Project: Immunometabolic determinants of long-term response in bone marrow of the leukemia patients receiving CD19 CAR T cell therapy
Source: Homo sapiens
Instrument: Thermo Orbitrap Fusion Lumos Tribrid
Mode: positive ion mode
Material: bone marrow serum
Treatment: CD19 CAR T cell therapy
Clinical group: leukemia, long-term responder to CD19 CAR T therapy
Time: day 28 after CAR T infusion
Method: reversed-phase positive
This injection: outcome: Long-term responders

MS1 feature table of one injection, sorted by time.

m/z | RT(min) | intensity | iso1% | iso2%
603.4181 | 9.10 | 1.2e6 | 65 | -
625.4311 | 9.10 | 9.4e5 | 67 | -
112.0179 | 9.12 | 4.1e6 | - | -
581.9074 | 9.12 | 1.0e6 | 39 | -
329.1360 | 9.12 | 8.2e5 | - | -
690.4995 | 9.14 | 5.4e6 | 35 | 10
639.4475 | 9.14 | 1.4e6 | 76 | -
569.0597 | 9.14 | 8.2e5 | 93 | -
194.1176 | 9.15 | 4.7e6 | - | -
537.3794 | 9.15 | 3.0e6 | 58 | -
559.3922 | 9.15 | 2.3e6 | 57 | -
617.4343 | 9.15 | 1.4e6 | 64 | -
581.4055 | 9.15 | 1.4e6 | 30 | -
285.0945 | 9.17 | 2.1e6 | - | -
647.4436 | 9.17 | 1.4e6 | - | -
525.0338 | 9.17 | 8.7e5 | - | -
515.3662 | 9.18 | 3.6e6 | 61 | -
595.4214 | 9.18 | 1.4e6 | 52 | -
178.2887 | 9.18 | 1.3e6 | - | -
548.3712 | 9.18 | 1.2e6 | - | -
494.3564 | 9.18 | 9.1e5 | - | -
539.7093 | 9.18 | 8.7e5 | 66 | -
378.2123 | 9.19 | 2.9e6 | 17 | -
573.4082 | 9.19 | 1.1e6 | - | -
484.8400 | 9.19 | 9.9e5 | 59 | -
406.2436 | 9.19 | 9.6e5 | - | -
471.3401 | 9.20 | 4.4e6 | 47 | -
493.3533 | 9.20 | 4.0e6 | 50 | -
632.7678 | 9.20 | 8.6e5 | - | -
506.8530 | 9.20 | 7.8e5 | - | -
676.4646 | 9.22 | 1.7e6 | 74 | -
462.8270 | 9.22 | 1.1e6 | 67 | -
454.1144 | 9.22 | 1.1e6 | - | -
924.6460 | 9.22 | 1.0e6 | 48 | -
698.9805 | 9.22 | 8.8e5 | 54 | -
735.0092 | 9.22 | 8.7e5 | - | -
449.8288 | 9.23 | 1.8e6 | - | -
756.5199 | 9.23 | 8.2e5 | 63 | -
119.0855 | 9.24 | 5.0e6 | - | -
654.4528 | 9.24 | 2.2e6 | 68 | -
453.1676 | 9.24 | 2.0e6 | - | -
281.1382 | 9.24 | 1.9e6 | - | -
135.0804 | 9.24 | 1.5e6 | - | -
440.8138 | 9.24 | 1.4e6 | 48 | -
250.1187 | 9.24 | 3.6e6 | - | -
140.9857 | 9.24 | 2.5e6 | - | -
880.6194 | 9.24 | 1.9e6 | 50 | 14
698.4785 | 9.24 | 1.3e6 | 37 | -
660.4535 | 9.24 | 8.0e5 | - | -
449.3272 | 9.25 | 4.2e6 | - | -
610.4266 | 9.25 | 3.6e6 | - | -
632.4390 | 9.25 | 3.2e6 | 57 | -
712.4941 | 9.25 | 1.3e6 | 71 | -
551.3952 | 9.25 | 8.5e5 | 47 | -
427.3141 | 9.26 | 3.0e6 | 56 | -
418.8009 | 9.26 | 1.1e6 | - | -
178.2904 | 9.26 | 1.1e6 | - | -
633.4422 | 9.26 | 8.5e5 | - | -
497.3682 | 9.26 | 8.1e5 | - | -
836.5934 | 9.28 | 3.6e6 | 45 | -
588.4133 | 9.29 | 5.0e6 | 65 | -
178.2887 | 9.29 | 1.5e6 | - | -
579.9007 | 9.29 | 8.6e5 | 87 | -
100.5099 | 9.30 | 5.4e6 | - | -
141.9833 | 9.30 | 3.4e6 | - | -
610.9283 | 9.30 | 2.6e6 | - | -
557.8871 | 9.30 | 1.1e6 | 75 | -
668.4682 | 9.30 | 1.1e6 | 75 | -
611.4300 | 9.30 | 9.3e5 | - | -
559.0565 | 9.30 | 8.0e5 | - | -
549.3748 | 9.30 | 7.8e5 | 84 | -
405.3010 | 9.31 | 9.4e5 | - | -
505.6867 | 9.31 | 7.8e5 | 80 | -
749.5104 | 9.32 | 1.0e6 | 95 | -
475.3241 | 9.32 | 1.0e6 | 30 | -
771.5260 | 9.32 | 9.0e5 | 58 | -
728.0016 | 9.33 | 1.3e6 | 67 | -
124.0869 | 9.33 | 1.1e6 | - | -
453.3423 | 9.33 | 8.1e5 | - | -
112.0179 | 9.34 | 5.1e6 | - | -
705.4861 | 9.34 | 3.1e6 | - | -
513.8609 | 9.34 | 1.9e6 | 71 | -
209.1536 | 9.34 | 1.0e6 | - | -
637.1043 | 9.34 | 9.6e5 | - | -
393.0987 | 9.35 | 5.6e6 | - | -
392.1004 | 9.35 | 5.4e6 | - | -
377.1665 | 9.35 | 5.2e6 | 26 | 10
646.2196 | 9.35 | 4.1e6 | - | -
394.0967 | 9.35 | 2.6e6 | - | -
317.1361 | 9.35 | 2.6e6 | - | -
427.1670 | 9.35 | 1.7e6 | - | -
285.0945 | 9.35 | 1.1e6 | - | -
390.1000 | 9.35 | 1.0e6 | - | -
399.1486 | 9.35 | 9.5e5 | - | -
753.4973 | 9.35 | 9.4e5 | 52 | -
295.1541 | 9.36 | 4.3e6 | - | -
263.1278 | 9.36 | 4.2e6 | - | -
683.9753 | 9.36 | 3.9e6 | - | -
281.1383 | 9.36 | 3.5e6 | - | -
483.2200 | 9.36 | 2.6e6 | - | -
127.0353 | 9.36 | 2.1e6 | - | -
249.1486 | 9.36 | 1.7e6 | - | -
277.1433 | 9.36 | 1.2e6 | - | -
709.4719 | 9.36 | 1.1e6 | - | -
461.2380 | 9.36 | 1.1e6 | - | -
227.2007 | 9.36 | 1.1e6 | - | -
546.8652 | 9.36 | 9.6e5 | 45 | -
109.5291 | 9.36 | 8.7e5 | - | -
1026.7137 | 9.36 | 8.3e5 | 71 | -
663.9382 | 9.36 | 7.8e5 | - | -
727.4998 | 9.37 | 1.7e6 | - | -
535.8742 | 9.37 | 1.7e6 | 61 | -
536.0644 | 9.37 | 9.1e5 | - | -
491.8480 | 9.38 | 2.2e6 | 66 | -
524.8517 | 9.38 | 1.0e6 | 50 | -
687.4884 | 9.38 | 9.7e5 | 41 | -
705.9885 | 9.39 | 2.2e6 | 56 | -
415.3207 | 9.39 | 7.7e5 | - | -
357.2788 | 9.39 | 4.4e6 | 31 | -
683.4736 | 9.39 | 4.1e6 | 31 | -
140.9857 | 9.39 | 3.3e6 | - | -
939.6648 | 9.39 | 1.6e6 | 25 | -
401.0768 | 9.39 | 1.6e6 | 29 | -
982.6875 | 9.39 | 1.4e6 | 60 | -
630.9343 | 9.39 | 1.2e6 | 73 | -
652.9480 | 9.39 | 1.1e6 | 81 | -
741.5153 | 9.39 | 1.1e6 | - | -
622.4254 | 9.39 | 1.0e6 | 65 | -
763.5265 | 9.39 | 8.3e5 | - | -
593.4137 | 9.39 | 7.8e5 | - | -
801.0483 | 9.39 | 7.8e5 | - | -
426.3427 | 9.40 | 3.1e6 | 24 | -
665.4456 | 9.40 | 1.1e6 | - | -
554.3842 | 9.40 | 1.1e6 | 72 | -
719.5014 | 9.40 | 1.1e6 | 88 | -
643.4629 | 9.40 | 1.1e6 | - | -
502.8388 | 9.40 | 1.0e6 | - | -
480.8257 | 9.40 | 1.0e6 | 48 | -
431.2982 | 9.40 | 9.1e5 | - | -
337.1047 | 9.41 | 1.9e6 | - | -
149.0597 | 9.41 | 1.4e6 | - | -
539.7096 | 9.41 | 1.3e6 | - | -
685.8032 | 9.41 | 8.0e5 | 104 | -
378.2122 | 9.42 | 3.2e6 | 22 | -
469.8348 | 9.42 | 2.6e6 | 48 | -
511.3591 | 9.42 | 1.2e6 | - | -
406.2437 | 9.42 | 9.6e5 | - | -
742.0165 | 9.42 | 9.0e5 | - | -
671.1283 | 9.42 | 9.0e5 | 82 | -
619.9122 | 9.42 | 8.6e5 | 91 | -
608.9215 | 9.43 | 1.5e6 | 71 | -
358.3679 | 9.43 | 1.2e6 | - | -
458.8129 | 9.43 | 1.1e6 | - | -
800.5458 | 9.43 | 8.8e5 | 38 | -
647.4431 | 9.43 | 8.0e5 | - | -
894.6355 | 9.44 | 4.7e6 | 48 | -
938.6614 | 9.44 | 2.5e6 | - | -
440.4099 | 9.44 | 1.7e6 | - | -
778.5331 | 9.44 | 1.5e6 | 75 | -
597.8994 | 9.44 | 1.1e6 | 65 | -
656.4517 | 9.44 | 9.3e5 | 94 | -
510.3557 | 9.45 | 4.6e6 | - | -
447.8218 | 9.45 | 2.5e6 | 56 | -
586.9085 | 9.45 | 2.3e6 | 59 | -
757.0224 | 9.45 | 2.0e6 | - | -
525.0341 | 9.45 | 1.9e6 | 76 | -
178.2899 | 9.45 | 1.5e6 | - | -
495.6836 | 9.45 | 1.5e6 | - | -
510.6932 | 9.45 | 1.3e6 | - | -
540.0438 | 9.45 | 1.3e6 | - | -
621.4196 | 9.45 | 1.2e6 | - | -
675.4759 | 9.45 | 1.0e6 | 59 | -
288.2536 | 9.45 | 1.0e6 | - | -
599.4369 | 9.45 | 9.6e5 | - | -
734.5074 | 9.46 | 4.1e6 | - | -
697.4884 | 9.46 | 1.0e6 | 67 | -
628.4056 | 9.47 | 2.7e6 | 43 | -
399.3259 | 9.48 | 5.1e6 | 24 | -
596.4248 | 9.48 | 2.8e6 | 40 | -
425.8088 | 9.48 | 2.2e6 | 56 | -
756.5207 | 9.48 | 2.1e6 | 39 | -
575.8860 | 9.48 | 1.5e6 | - | -
116.0526 | 9.48 | 1.2e6 | - | -
588.7422 | 9.48 | 1.1e6 | 65 | -
436.7996 | 9.48 | 9.7e5 | 53 | -
496.0183 | 9.48 | 8.6e5 | - | -
140.9857 | 9.49 | 4.0e6 | - | -
603.0832 | 9.49 | 1.1e6 | 109 | -
642.1112 | 9.49 | 7.9e5 | 76 | -
466.4256 | 9.50 | 3.2e6 | - | -
564.8951 | 9.50 | 2.5e6 | 62 | -
735.0095 | 9.51 | 3.0e6 | 50 | -
434.8236 | 9.51 | 2.7e6 | - | -
640.4789 | 9.51 | 1.5e6 | - | -
264.2686 | 9.51 | 1.2e6 | - | -
577.3930 | 9.51 | 1.0e6 | - | -
576.3882 | 9.51 | 1.0e6 | 45 | -
542.8821 | 9.52 | 3.2e6 | 55 | -
380.2560 | 9.52 | 2.4e6 | 22 | -
553.8728 | 9.52 | 1.6e6 | 64 | -
573.7321 | 9.52 | 1.5e6 | 109 | -
412.3088 | 9.52 | 1.2e6 | 36 | -
597.7509 | 9.52 | 9.4e5 | - | -
692.9593 | 9.52 | 9.3e5 | 67 | -
703.9815 | 9.52 | 9.2e5 | 84 | -
555.4104 | 9.52 | 9.0e5 | 45 | -
612.4260 | 9.52 | 8.9e5 | 83 | -
559.7253 | 9.52 | 8.8e5 | - | -
559.0567 | 9.53 | 2.2e6 | - | -
660.4564 | 9.53 | 1.7e6 | - | -
829.5680 | 9.53 | 8.5e5 | 86 | -
530.3849 | 9.54 | 3.0e6 | - | -
115.9640 | 9.54 | 2.9e6 | - | -
611.2865 | 9.54 | 2.4e6 | - | -
681.9685 | 9.54 | 1.4e6 | 78 | -
520.8688 | 9.55 | 3.7e6 | 54 | -
397.3100 | 9.55 | 2.6e6 | - | -
544.7158 | 9.55 | 2.1e6 | - | -
531.8600 | 9.55 | 1.7e6 | - | -
670.9463 | 9.55 | 1.3e6 | - | -
415.3208 | 9.55 | 1.3e6 | - | -
468.3683 | 9.55 | 1.1e6 | - | -
403.7956 | 9.55 | 8.9e5 | 64 | -
811.5391 | 9.55 | 8.3e5 | - | -
559.3910 | 9.55 | 1.7e6 | - | -
659.9557 | 9.55 | 1.5e6 | - | -
1040.7294 | 9.55 | 1.4e6 | 56 | -
675.7998 | 9.55 | 8.4e5 | 106 | -
767.5133 | 9.56 | 1.2e6 | 79 | -
637.4400 | 9.56 | 1.0e6 | 62 | -
511.3841 | 9.56 | 9.2e5 | - | -
690.8093 | 9.56 | 9.0e5 | - | -
649.4351 | 9.56 | 8.9e5 | - | -
200.2009 | 9.56 | 8.5e5 | - | -
785.5417 | 9.57 | 2.2e6 | 77 | -
529.7060 | 9.57 | 1.9e6 | - | -
545.0503 | 9.57 | 1.2e6 | - | -
745.5311 | 9.57 | 1.0e6 | - | -
532.3617 | 9.57 | 9.8e5 | - | -
807.5533 | 9.57 | 9.2e5 | 141 | -
223.0639 | 9.57 | 9.1e5 | - | -
241.1984 | 9.58 | 5.3e6 | - | -
140.9857 | 9.58 | 4.7e6 | - | -
498.8558 | 9.58 | 3.8e6 | 70 | -
178.2876 | 9.58 | 2.1e6 | - | -
509.8466 | 9.58 | 1.8e6 | - | -
607.7550 | 9.58 | 1.7e6 | 74 | -
490.3422 | 9.58 | 1.2e6 | - | -
512.3564 | 9.58 | 1.0e6 | - | -
533.3658 | 9.58 | 9.1e5 | - | -
676.4676 | 9.58 | 8.4e5 | - | -
297.0828 | 9.58 | 7.7e5 | - | -
637.9424 | 9.59 | 1.8e6 | 95 | -
622.7647 | 9.59 | 1.1e6 | 69 | -
629.4290 | 9.59 | 1.1e6 | - | -
524.0305 | 9.59 | 9.6e5 | - | -
763.5274 | 9.60 | 3.0e6 | 125 | -
996.7034 | 9.60 | 2.6e6 | 46 | 20
953.6807 | 9.60 | 2.1e6 | 34 | -
515.0306 | 9.60 | 2.1e6 | 86 | -
530.0403 | 9.60 | 1.7e6 | - | -
626.9202 | 9.60 | 1.5e6 | 73 | -
648.9334 | 9.60 | 1.4e6 | - | -
724.4927 | 9.60 | 1.2e6 | - | -
701.5047 | 9.60 | 1.1e6 | 48 | -
508.8735 | 9.60 | 9.9e5 | - | -
140.9857 | 9.61 | 4.9e6 | - | -
615.9292 | 9.61 | 2.4e6 | 73 | -
487.8336 | 9.61 | 1.8e6 | 47 | -
723.4874 | 9.61 | 1.5e6 | - | -
733.0021 | 9.61 | 1.0e6 | - | -
515.6995 | 9.61 | 9.5e5 | - | -
428.3737 | 9.62 | 1.8e6 | - | -
500.6898 | 9.62 | 1.3e6 | - | -
490.2801 | 9.62 | 1.1e6 | - | -
242.2017 | 9.62 | 8.7e5 | - | -
607.4167 | 9.62 | 8.5e5 | 75 | -
604.9072 | 9.63 | 1.9e6 | 70 | -
603.9344 | 9.63 | 1.7e6 | - | -
593.7485 | 9.63 | 1.2e6 | - | -
631.7731 | 9.63 | 8.4e5 | - | -
952.6773 | 9.64 | 4.1e6 | - | -
476.8426 | 9.64 | 4.1e6 | 47 | -
593.9164 | 9.64 | 3.1e6 | - | -
910.6572 | 9.64 | 1.1e6 | - | -
710.9893 | 9.64 | 1.1e6 | 104 | -
733.5025 | 9.64 | 9.7e5 | - | -
325.2008 | 9.64 | 9.4e5 | - | -
468.3295 | 9.64 | 8.3e5 | 62 | -
397.3102 | 9.65 | 1.4e6 | - | -
563.3898 | 9.66 | 1.2e6 | - | -
657.4787 | 9.66 | 1.1e6 | - | -
223.1331 | 9.66 | 9.9e5 | - | -
468.3084 | 9.66 | 9.3e5 | - | -
721.9801 | 9.66 | 8.3e5 | 99 | -
484.3845 | 9.67 | 4.4e6 | 32 | -
571.9029 | 9.67 | 3.8e6 | 27 | -
454.8297 | 9.67 | 3.6e6 | 22 | -
594.4178 | 9.67 | 2.2e6 | 46 | -
147.0804 | 9.67 | 2.1e6 | - | -
578.4042 | 9.67 | 2.1e6 | 104 | -
300.2900 | 9.67 | 2.0e6 | - | -
465.8204 | 9.67 | 1.5e6 | - | -
688.9763 | 9.67 | 1.4e6 | 94 | -
582.8941 | 9.68 | 2.3e6 | 54 | -
593.0796 | 9.68 | 1.7e6 | 104 | -
699.9668 | 9.68 | 1.4e6 | 92 | -
836.5748 | 9.68 | 1.3e6 | 80 | -
585.4028 | 9.68 | 1.2e6 | - | -
656.7876 | 9.68 | 1.0e6 | 60 | -
642.4465 | 9.68 | 9.8e5 | - | -
858.5884 | 9.68 | 9.1e5 | 91 | -
563.7287 | 9.68 | 2.6e6 | 109 | -
698.9939 | 9.68 | 1.6e6 | - | -
679.4616 | 9.68 | 1.3e6 | - | -
543.7121 | 9.68 | 8.3e5 | 67 | -
549.0535 | 9.69 | 2.8e6 | 97 | -
550.3914 | 9.69 | 2.7e6 | 41 | -
455.3313 | 9.69 | 2.1e6 | - | -
666.9633 | 9.69 | 2.0e6 | - | -
443.8075 | 9.69 | 2.0e6 | 30 | -
680.4662 | 9.69 | 1.5e6 | - | -
482.3608 | 9.69 | 1.3e6 | 49 | -
349.1085 | 9.69 | 1.2e6 | - | -
800.5793 | 9.69 | 9.0e5 | - | -
695.1467 | 9.69 | 8.1e5 | - | -
847.5977 | 9.69 | 7.8e5 | 69 | -
432.8165 | 9.70 | 3.0e6 | 56 | -
560.8806 | 9.70 | 2.3e6 | 102 | -
572.4044 | 9.70 | 2.2e6 | - | -
814.5623 | 9.70 | 1.9e6 | 83 | -
627.1019 | 9.70 | 1.5e6 | - | -
658.4494 | 9.70 | 1.2e6 | 49 | -
541.3766 | 9.70 | 1.2e6 | 66 | -
641.7775 | 9.70 | 1.1e6 | 138 | -
149.0233 | 9.70 | 1.0e6 | - | -
414.3007 | 9.70 | 8.9e5 | - | -
677.9537 | 9.71 | 2.0e6 | 78 | -
656.4468 | 9.71 | 1.5e6 | - | -
1098.7716 | 9.71 | 1.3e6 | 43 | -
645.9535 | 9.71 | 9.6e5 | - | -
716.5158 | 9.71 | 7.9e5 | - | -
549.8900 | 9.72 | 4.4e6 | - | -
534.3779 | 9.72 | 3.0e6 | 105 | -
793.0509 | 9.72 | 2.6e6 | 50 | -
612.7610 | 9.72 | 1.8e6 | 57 | -
667.4642 | 9.72 | 1.7e6 | 45 | -
635.4351 | 9.72 | 1.3e6 | - | -
705.4834 | 9.72 | 8.8e5 | - | -
627.7707 | 9.72 | 7.9e5 | - | -
537.8945 | 9.73 | 1.3e6 | - | -
651.1205 | 9.73 | 8.5e5 | - | -
112.5194 | 9.73 | 8.0e5 | - | -
558.0531 | 9.73 | 7.9e5 | - | -
621.4279 | 9.73 | 7.7e5 | - | -
199.1692 | 9.74 | 5.3e6 | - | -
527.8767 | 9.74 | 4.0e6 | 66 | -
327.2144 | 9.74 | 2.1e6 | - | -
366.2848 | 9.74 | 1.9e6 | - | -
371.2405 | 9.74 | 1.7e6 | - | -
349.2585 | 9.74 | 1.4e6 | - | -
440.3580 | 9.74 | 1.1e6 | - | -
792.5490 | 9.75 | 3.1e6 | - | -
655.9410 | 9.75 | 2.0e6 | 38 | -
636.4388 | 9.75 | 1.6e6 | - | -
613.4522 | 9.75 | 9.5e5 | - | -
519.7024 | 9.76 | 3.3e6 | 85 | -
538.8677 | 9.76 | 2.2e6 | 52 | -
1054.7451 | 9.76 | 2.1e6 | 49 | 19
623.4383 | 9.76 | 2.0e6 | 59 | -
502.2931 | 9.76 | 1.8e6 | - | -
632.9547 | 9.76 | 1.7e6 | - | -
178.2865 | 9.76 | 1.6e6 | - | -
627.4364 | 9.76 | 1.5e6 | - | -
355.0710 | 9.76 | 1.4e6 | - | -
535.0467 | 9.76 | 1.3e6 | - | -
490.2802 | 9.76 | 1.3e6 | - | -
825.5543 | 9.76 | 1.2e6 | 36 | -
514.0269 | 9.76 | 1.1e6 | - | -
528.7024 | 9.76 | 9.2e5 | - | -
621.1797 | 9.76 | 8.3e5 | - | -
421.7944 | 9.76 | 8.1e5 | - | -
518.3242 | 9.77 | 4.9e6 | 30 | -
632.4528 | 9.77 | 4.9e6 | - | -
644.9501 | 9.77 | 2.5e6 | 83 | -
411.1821 | 9.77 | 1.4e6 | - | -
519.3634 | 9.77 | 1.2e6 | 61 | -
614.9250 | 9.77 | 8.3e5 | - | -
506.3649 | 9.78 | 2.8e6 | - | -
516.8544 | 9.78 | 2.2e6 | 59 | -
478.2931 | 9.78 | 2.1e6 | - | -
297.2428 | 9.78 | 1.3e6 | - | -
279.2319 | 9.78 | 9.3e5 | - | -
410.8036 | 9.78 | 9.3e5 | - | -
675.7999 | 9.78 | 9.1e5 | - | -
714.4924 | 9.78 | 8.9e5 | - | -
285.6478 | 9.78 | 8.9e5 | - | -
419.3167 | 9.78 | 8.8e5 | - | -
621.7674 | 9.78 | 8.1e5 | - | -
888.1105 | 9.78 | 8.0e5 | - | -
